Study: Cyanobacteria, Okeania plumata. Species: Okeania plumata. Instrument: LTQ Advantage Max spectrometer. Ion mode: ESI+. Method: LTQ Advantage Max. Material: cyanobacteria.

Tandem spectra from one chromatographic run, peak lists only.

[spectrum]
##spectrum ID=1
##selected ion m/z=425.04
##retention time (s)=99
343.3045 , 0.27;
346.8464 , 0.32;
366.1879 , 0.27;
367.8481 , 0.24;
378.9582 , 0.40;
381.0063 , 0.33;
392.9642 , 1.00;
396.1601 , 0.22;
398.2493 , 0.22;
406.3268 , 0.58;
407.2894 , 0.31;
408.6766 , 0.26;
413.2983 , 0.46;
416.9094 , 0.26

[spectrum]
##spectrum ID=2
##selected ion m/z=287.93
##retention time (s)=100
111.9905 , 0.53;
175.1172 , 0.40;
209.1156 , 0.20;
229.0334 , 0.19;
244.1493 , 0.34;
253.0743 , 0.17;
255.1977 , 0.21;
256.1077 , 1.00;
264.8465 , 0.25;
269.2175 , 0.36;
270.1865 , 0.95;
271.2447 , 0.96;
277.9988 , 0.26;
278.7034 , 0.32

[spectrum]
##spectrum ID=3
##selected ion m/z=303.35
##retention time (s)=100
97.0059 , 0.08;
101.9234 , 0.14;
130.1093 , 0.31;
147.9410 , 0.40;
198.0580 , 0.06;
198.8555 , 0.06;
200.1095 , 0.06;
216.0605 , 0.11;
244.0831 , 0.52;
257.2137 , 0.13;
271.1501 , 0.08;
285.0674 , 0.19;
286.1526 , 0.07;
288.0623 , 1.00

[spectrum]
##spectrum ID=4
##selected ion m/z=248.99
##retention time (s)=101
172.8657 , 0.03;
176.9838 , 0.04;
188.8953 , 1.00;
202.9161 , 0.05;
219.0940 , 0.05;
220.8928 , 0.05;
230.9499 , 0.16;
239.2828 , 0.02;
240.0513 , 0.03;
242.0634 , 0.04

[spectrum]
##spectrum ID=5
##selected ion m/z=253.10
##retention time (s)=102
103.9819 , 0.12;
105.1212 , 0.14;
135.9573 , 0.39;
136.9895 , 0.62;
182.0492 , 0.18;
220.9212 , 0.19;
225.0276 , 0.18;
229.8206 , 0.52;
234.9638 , 1.00;
238.1607 , 0.23;
238.7820 , 0.47;
241.0428 , 0.19;
243.9263 , 0.35;
247.7376 , 0.93

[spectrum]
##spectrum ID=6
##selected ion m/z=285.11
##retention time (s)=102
208.2198 , 0.20;
226.1125 , 0.29;
239.1494 , 0.19;
241.2183 , 0.23;
253.2200 , 0.39;
254.7760 , 0.18;
256.8015 , 0.63;
267.1028 , 1.00;
270.2734 , 0.82;
273.2132 , 0.29;
274.1180 , 0.38;
274.8105 , 0.40;
278.8339 , 0.19;
279.8022 , 0.19

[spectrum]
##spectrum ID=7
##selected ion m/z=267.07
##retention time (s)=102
177.0707 , 0.03;
178.8338 , 0.07;
188.9385 , 0.04;
207.0076 , 0.05;
220.8918 , 0.08;
235.0064 , 0.91;
243.0126 , 0.21;
248.8990 , 1.00;
250.8992 , 0.08;
251.9138 , 0.26;
254.8898 , 0.07;
257.0715 , 0.07;
257.9595 , 0.18;
258.8710 , 0.05

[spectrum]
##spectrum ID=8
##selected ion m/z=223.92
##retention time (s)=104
142.0196 , 0.12;
163.9515 , 0.15;
164.8812 , 0.15;
178.1497 , 0.37;
182.0854 , 0.16;
192.1034 , 0.22;
194.0984 , 0.12;
197.8438 , 0.15;
200.9507 , 0.25;
206.1237 , 1.00;
209.7823 , 0.16;
215.9670 , 0.13;
221.0351 , 0.28;
221.7544 , 0.26

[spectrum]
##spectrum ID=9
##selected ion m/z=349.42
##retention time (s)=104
187.0695 , 0.15;
246.1666 , 0.16;
281.2064 , 0.15;
288.2894 , 0.31;
290.0580 , 1.00;
291.1489 , 0.14;
316.2087 , 0.23;
317.3008 , 0.19;
319.1588 , 0.36;
326.8862 , 0.13;
331.2302 , 0.19;
334.0667 , 0.21;
339.2582 , 0.15;
340.0948 , 0.16

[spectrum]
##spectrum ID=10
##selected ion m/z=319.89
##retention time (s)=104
225.1233 , 0.13;
245.2160 , 0.14;
259.1051 , 0.23;
260.1360 , 0.16;
287.1331 , 0.14;
290.1714 , 0.23;
290.8879 , 0.23;
291.7651 , 0.27;
295.9317 , 0.14;
296.7865 , 0.27;
301.2135 , 1.00;
302.1588 , 0.33;
311.3068 , 0.21;
314.0722 , 0.20

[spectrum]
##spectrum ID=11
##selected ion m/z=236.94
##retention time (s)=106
99.9669 , 0.10;
120.0541 , 0.23;
131.0012 , 0.11;
144.1315 , 0.25;
145.0741 , 0.15;
165.9712 , 1.00;
172.9792 , 0.41;
191.0190 , 0.25;
201.0977 , 0.16;
208.9897 , 0.28;
213.8281 , 0.44;
217.0168 , 0.33;
219.0339 , 0.86;
227.9501 , 0.12

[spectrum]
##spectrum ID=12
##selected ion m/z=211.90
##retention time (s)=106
135.9330 , 0.21;
144.1414 , 0.11;
155.0234 , 0.11;
183.1953 , 0.21;
184.0950 , 1.00;
188.8074 , 0.52;
193.2038 , 0.14;
193.9981 , 0.14;
195.2459 , 0.15;
197.9104 , 0.44;
203.8545 , 0.11;
206.2345 , 0.33;
206.8624 , 0.42;
210.0555 , 0.15
